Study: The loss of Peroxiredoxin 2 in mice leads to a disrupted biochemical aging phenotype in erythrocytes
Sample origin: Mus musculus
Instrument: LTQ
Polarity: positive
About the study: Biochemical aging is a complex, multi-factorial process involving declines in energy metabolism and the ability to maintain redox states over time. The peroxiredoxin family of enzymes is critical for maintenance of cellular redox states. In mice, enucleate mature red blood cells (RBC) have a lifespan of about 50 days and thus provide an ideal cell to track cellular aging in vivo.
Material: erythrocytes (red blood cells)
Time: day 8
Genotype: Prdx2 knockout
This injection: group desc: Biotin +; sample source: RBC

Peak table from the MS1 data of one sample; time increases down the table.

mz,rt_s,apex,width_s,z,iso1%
818.5,367,5.2e4,4,-,-
425.4,367,3.1e4,4,-,-
802.5,367,2.6e4,4,-,-
840.6,367,2.3e4,4,-,-
856.8,367,1.9e4,3,-,-
899.5,367,1.7e4,4,-,-
702.5,367,1.7e4,7,-,-
888.4,367,1.6e4,8,1,88
574.3,367,1.5e4,3,-,-
578.1,367,1.5e4,4,-,-
521.2,367,1.2e4,3,-,-
444.3,367,1.0e4,8,-,-
451.1,367,9.5e3,5,-,-
494.9,367,8.5e3,3,-,-
913.3,367,8.0e3,4,-,-
492.0,367,7.9e3,4,-,-
328.7,368,6.1e4,8,-,-
234.1,368,5.4e4,27,-,-
829.0,368,4.8e4,3,-,-
547.4,368,4.1e4,2,-,-
790.6,368,3.8e4,8,-,-
821.3,368,3.6e4,4,-,-
747.4,368,3.4e4,6,-,-
405.2,368,2.9e4,3,-,-
752.3,368,2.9e4,5,-,-
332.0,368,2.6e4,3,-,-
892.2,368,2.4e4,6,-,-
490.3,368,2.3e4,6,-,-
703.4,368,2.2e4,5,-,-
378.4,368,2.1e4,4,-,-
857.7,368,1.9e4,3,-,-
276.1,368,1.9e4,2,-,-
852.5,368,1.6e4,5,-,-
508.2,368,1.4e4,3,-,-
366.1,368,1.3e4,3,-,-
260.1,368,1.3e4,6,-,-
582.3,368,1.3e4,4,-,-
143.2,368,1.1e4,9,-,-
903.8,368,8.5e3,3,-,-
382.3,368,3.1e4,7,-,-
297.1,368,3.1e4,26,-,-
674.3,368,2.6e4,3,-,-
124.2,368,2.6e4,4,-,-
705.7,368,2.6e4,6,-,-
481.6,368,2.0e4,4,-,-
688.4,368,1.9e4,4,-,-
357.2,368,1.9e4,6,-,-
538.1,368,1.8e4,6,-,-
733.6,368,1.8e4,6,-,-
720.6,368,1.6e4,2,-,-
478.0,368,1.6e4,7,-,-
344.2,368,1.5e4,7,-,-
460.3,368,1.4e4,9,-,-
314.2,368,1.2e4,2,-,-
282.0,368,1.2e4,3,-,-
916.3,368,1.2e4,6,-,-
508.5,368,1.2e4,4,-,-
726.1,368,1.0e4,8,-,-
699.7,368,9.9e3,8,-,-
681.7,369,4.7e4,3,-,-
746.4,369,3.7e4,9,-,-
659.5,369,3.6e4,4,1,29
381.2,369,3.5e4,2,-,-
776.4,369,2.7e4,5,-,-
438.5,369,2.2e4,5,-,-
803.6,369,2.1e4,2,-,-
701.0,369,2.0e4,3,-,-
321.6,369,1.6e4,3,-,-
287.0,369,1.4e4,2,-,-
373.5,369,1.3e4,4,-,-
450.1,369,1.2e4,5,-,-
918.4,369,1.2e4,5,-,-
556.2,369,1.2e4,4,-,-
839.7,369,1.1e4,3,-,-
326.6,369,5.7e4,15,-,-
329.9,369,5.3e4,5,-,-
774.4,369,3.1e4,6,-,-
435.8,369,2.9e4,4,-,-
416.6,369,2.9e4,2,-,-
681.4,369,2.4e4,6,-,-
866.3,369,2.3e4,5,-,-
845.2,369,2.1e4,4,-,-
834.1,369,1.9e4,2,-,-
872.4,369,1.7e4,12,-,-
781.4,369,1.7e4,4,-,-
823.2,369,1.4e4,3,-,-
754.6,369,1.3e4,6,-,-
753.4,369,1.3e4,5,-,-
552.0,369,1.2e4,7,-,-
452.3,369,1.2e4,8,-,-
427.4,369,4.9e4,2,-,-
192.0,369,3.7e4,10,-,-
768.5,369,3.6e4,4,-,-
332.8,369,3.5e4,13,-,-
528.3,369,3.0e4,5,-,-
546.2,369,2.6e4,4,-,-
361.4,369,2.4e4,5,-,-
270.2,369,2.3e4,19,-,-
428.9,369,2.3e4,4,-,-
770.5,369,1.9e4,2,1,53
876.4,369,1.8e4,8,-,-
220.0,369,1.6e4,7,-,-
248.1,369,1.4e4,6,-,-
459.3,369,1.4e4,9,-,-
744.7,369,1.3e4,3,-,-
263.1,369,1.3e4,4,-,-
347.1,369,1.3e4,2,-,-
535.0,369,1.1e4,5,-,-
673.1,369,1.0e4,5,-,-
282.2,369,9.9e3,4,-,-
304.5,370,4.1e4,4,-,-
336.6,370,3.7e4,3,-,-
637.9,370,3.1e4,2,-,-
334.9,370,2.5e4,9,-,-
792.5,370,2.5e4,2,-,-
226.2,370,2.1e4,4,-,-
793.4,370,2.0e4,4,-,-
100.2,370,2.0e4,9,-,-
506.5,370,1.9e4,4,-,-
586.2,370,1.8e4,7,-,-
249.0,370,1.7e4,7,-,-
480.3,370,1.6e4,2,-,-
343.3,370,1.5e4,7,-,-
374.2,370,1.4e4,14,-,-
316.1,370,1.4e4,6,-,-
262.2,370,1.2e4,9,-,-
878.2,370,1.1e4,4,-,-
861.3,370,1.1e4,2,-,-
499.2,370,9.8e3,4,-,-
615.6,370,4.6e4,2,-,-
306.4,370,4.4e4,7,-,-
440.2,370,4.2e4,12,-,-
222.2,370,3.3e4,4,-,-
637.4,370,3.1e4,3,-,-
706.5,370,2.3e4,2,-,-
705.0,370,2.2e4,3,-,-
794.7,370,2.2e4,4,-,-
540.4,370,2.1e4,3,-,-
837.4,370,2.0e4,3,-,-
235.1,370,2.0e4,24,-,-
819.9,370,1.8e4,4,-,-
533.4,370,1.8e4,8,-,-
832.3,370,1.7e4,2,-,-
671.0,370,1.6e4,4,-,-
290.2,370,1.6e4,10,-,-
610.1,370,1.5e4,8,-,-
467.3,370,1.4e4,3,-,-
475.2,370,1.3e4,6,-,-
710.4,370,1.3e4,8,-,-
250.1,370,1.2e4,8,-,-
729.6,370,1.2e4,2,-,-
457.1,370,1.0e4,4,-,-
618.6,370,1.0e4,4,-,-
835.8,371,3.1e4,3,-,-
489.3,371,2.3e4,14,-,-
874.3,371,2.1e4,6,-,-
627.3,371,1.7e4,2,-,-
848.4,371,1.7e4,12,-,-
847.5,371,1.6e4,8,-,-
491.3,371,1.6e4,6,-,-
672.0,371,1.4e4,4,-,-
539.0,371,1.3e4,6,-,-
380.1,371,1.3e4,7,-,-
373.1,371,1.2e4,3,-,-
902.2,371,1.2e4,4,-,-
877.3,371,1.2e4,6,-,-
304.0,371,4.3e4,6,-,-
593.4,371,4.2e4,2,1,46
406.5,371,2.9e4,10,-,-
510.5,371,1.9e4,5,-,-
658.4,371,1.8e4,3,-,-
521.4,371,1.8e4,2,-,-
565.5,371,1.6e4,2,-,-
573.4,371,1.5e4,5,-,-
708.4,371,7.1e3,4,-,-
330.8,371,5.7e4,11,-,-
400.5,371,3.7e4,2,-,-
403.3,371,2.6e4,5,-,-
827.3,371,2.4e4,3,-,-
386.4,371,2.3e4,3,-,-
334.2,371,2.0e4,8,-,-
574.1,371,1.3e4,2,-,-
500.2,371,1.2e4,2,-,-
612.3,371,1.1e4,11,-,-
807.7,372,5.8e4,7,-,-
571.4,372,4.4e4,2,-,-
414.2,372,3.2e4,9,-,-
553.6,372,2.2e4,5,-,-
405.3,372,2.2e4,4,-,-
311.2,372,2.2e4,8,-,-
510.0,372,2.0e4,8,-,-
882.5,372,1.6e4,4,-,-
314.3,372,1.5e4,2,-,-
585.2,372,1.2e4,8,-,-
915.2,372,1.1e4,3,-,-
360.3,372,4.9e4,20,-,-
549.5,372,4.2e4,3,-,-
561.4,372,2.0e4,3,-,-
285.2,372,1.7e4,9,-,-
583.0,372,1.6e4,6,-,-
